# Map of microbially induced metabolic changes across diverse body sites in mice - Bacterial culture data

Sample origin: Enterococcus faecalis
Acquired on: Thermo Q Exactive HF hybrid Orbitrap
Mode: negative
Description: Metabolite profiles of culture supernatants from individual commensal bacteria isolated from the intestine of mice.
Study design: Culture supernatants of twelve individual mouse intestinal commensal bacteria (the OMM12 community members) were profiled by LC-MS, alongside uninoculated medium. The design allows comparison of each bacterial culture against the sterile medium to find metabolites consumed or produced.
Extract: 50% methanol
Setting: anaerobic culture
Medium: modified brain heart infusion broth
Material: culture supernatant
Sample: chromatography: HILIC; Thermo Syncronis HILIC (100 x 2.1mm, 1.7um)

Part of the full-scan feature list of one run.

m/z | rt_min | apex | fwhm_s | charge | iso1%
169.043 | 1.67 | 1.7e4 | 5 | - | -
380.865 | 1.67 | 1.6e4 | 18 | - | -
345.111 | 1.67 | 1.5e4 | 4 | - | -
225.915 | 1.67 | 1.4e4 | 5 | - | -
331.095 | 1.67 | 1.0e4 | 5 | - | -
130.033 | 1.67 | 1.0e4 | 8 | - | -
345.020 | 1.68 | 4.4e4 | 4 | 1 | 17
196.004 | 1.68 | 3.3e4 | 5 | - | -
94.029 | 1.68 | 3.0e4 | 5 | - | -
129.016 | 1.68 | 2.5e4 | 5 | - | -
129.014 | 1.68 | 1.2e4 | 4 | - | -
116.995 | 1.70 | 3.1e4 | 3 | - | -
233.065 | 1.70 | 1.1e4 | 16 | - | -
117.055 | 1.71 | 1.0e5 | 6 | - | -
271.931 | 1.71 | 9.4e4 | 6 | 1 | 11
117.042 | 1.71 | 6.2e4 | 3 | - | -
257.022 | 1.71 | 4.3e4 | 6 | - | -
332.847 | 1.71 | 1.8e4 | 7 | - | -
100.926 | 1.71 | 1.7e4 | 7 | - | -
100.940 | 1.71 | 1.6e4 | 8 | - | -
334.844 | 1.71 | 1.6e4 | 6 | - | -
116.995 | 1.72 | 7.4e4 | 3 | - | -
109.933 | 1.72 | 2.0e4 | 24 | - | -
100.942 | 1.72 | 1.2e4 | 8 | - | -
97.029 | 1.72 | 1.1e4 | 8 | - | -
117.042 | 1.73 | 7.9e4 | 4 | - | -
100.952 | 1.73 | 7.2e4 | 11 | - | -
98.024 | 1.73 | 2.1e4 | 11 | - | -
100.926 | 1.73 | 1.6e4 | 3 | - | -
268.025 | 1.74 | 2.6e4 | 6 | - | -
100.928 | 1.74 | 1.6e4 | 5 | - | -
169.025 | 1.74 | 1.5e4 | 16 | - | -
382.862 | 1.74 | 1.3e4 | 18 | - | -
100.914 | 1.75 | 8.2e4 | 3 | - | -
185.006 | 1.75 | 5.4e4 | 8 | - | -
171.831 | 1.75 | 3.1e4 | 23 | - | -
273.977 | 1.75 | 3.1e4 | 11 | - | -
115.897 | 1.75 | 3.0e4 | 5 | - | -
144.890 | 1.75 | 2.7e4 | 14 | - | -
155.939 | 1.75 | 2.3e4 | 27 | - | -
132.899 | 1.75 | 1.7e4 | 18 | - | -
257.946 | 1.75 | 1.3e4 | 12 | - | -
215.037 | 1.76 | 1.9e4 | 33 | - | -
137.891 | 1.76 | 1.2e4 | 17 | - | -
169.834 | 1.77 | 3.0e4 | 21 | - | -
173.828 | 1.78 | 1.0e4 | 5 | - | -
117.042 | 1.79 | 1.0e5 | 5 | 1 | 5
234.819 | 1.79 | 2.0e4 | 4 | - | -
174.977 | 1.79 | 1.8e4 | 15 | - | -
412.052 | 1.79 | 1.3e4 | 9 | - | -
410.051 | 1.79 | 1.1e4 | 6 | - | -
167.836 | 1.80 | 6.8e4 | 30 | - | -
277.859 | 1.80 | 5.3e4 | 11 | - | -
146.927 | 1.80 | 3.4e4 | 8 | - | -
115.897 | 1.80 | 2.2e4 | 4 | - | -
214.949 | 1.80 | 2.0e4 | 11 | - | -
100.926 | 1.80 | 1.6e4 | 5 | - | -
281.853 | 1.80 | 1.5e4 | 10 | - | -
241.883 | 1.80 | 1.1e4 | 12 | - | -
279.008 | 1.80 | 1.1e4 | 14 | - | -
217.944 | 1.81 | 4.3e4 | 11 | 1 | 14
273.000 | 1.81 | 2.8e4 | 11 | 1 | 6
117.008 | 1.81 | 1.4e4 | 5 | - | -
184.934 | 1.81 | 1.3e4 | 23 | - | -
279.856 | 1.83 | 5.2e4 | 11 | - | -
135.894 | 1.83 | 4.0e4 | 15 | - | -
227.012 | 1.83 | 3.2e4 | 8 | - | -
117.010 | 1.83 | 1.8e4 | 3 | - | -
224.016 | 1.83 | 1.5e4 | 15 | - | -
117.042 | 1.84 | 7.0e4 | 3 | - | -
169.833 | 1.84 | 6.4e4 | 29 | - | -
288.029 | 1.84 | 4.0e4 | 13 | - | -
115.944 | 1.84 | 1.9e4 | 9 | - | -
199.941 | 1.84 | 1.5e4 | 9 | - | -
144.955 | 1.84 | 1.4e4 | 17 | - | -
136.892 | 1.84 | 1.2e4 | 6 | - | -
100.914 | 1.85 | 5.7e4 | 7 | - | -
100.926 | 1.85 | 1.8e4 | 3 | - | -
144.890 | 1.85 | 1.7e4 | 6 | - | -
117.027 | 1.85 | 1.6e4 | 6 | - | -
117.011 | 1.85 | 1.6e4 | 3 | - | -
296.966 | 1.85 | 1.1e4 | 10 | - | -
116.995 | 1.86 | 9.2e4 | 8 | - | -
117.042 | 1.86 | 3.8e4 | 3 | - | -
131.043 | 1.86 | 3.4e4 | 7 | - | -
213.993 | 1.87 | 2.3e4 | 7 | - | -
171.830 | 1.87 | 1.8e4 | 22 | - | -
100.926 | 1.87 | 1.7e4 | 8 | - | -
117.011 | 1.87 | 1.5e4 | 9 | - | -
226.071 | 1.88 | 6.9e4 | 9 | 1 | 15
328.060 | 1.88 | 6.3e4 | 6 | 1 | 16
139.001 | 1.88 | 5.1e4 | 15 | - | -
284.930 | 1.88 | 2.3e4 | 13 | - | -
244.003 | 1.88 | 1.0e4 | 7 | - | -
144.029 | 1.89 | 8.8e4 | 9 | 1 | 7
271.079 | 1.89 | 3.2e4 | 9 | 1 | 16
199.058 | 1.89 | 2.2e4 | 9 | - | -
314.045 | 1.89 | 1.3e4 | 5 | - | -
153.868 | 1.89 | 1.3e4 | 11 | - | -
231.996 | 1.89 | 1.2e4 | 9 | - | -
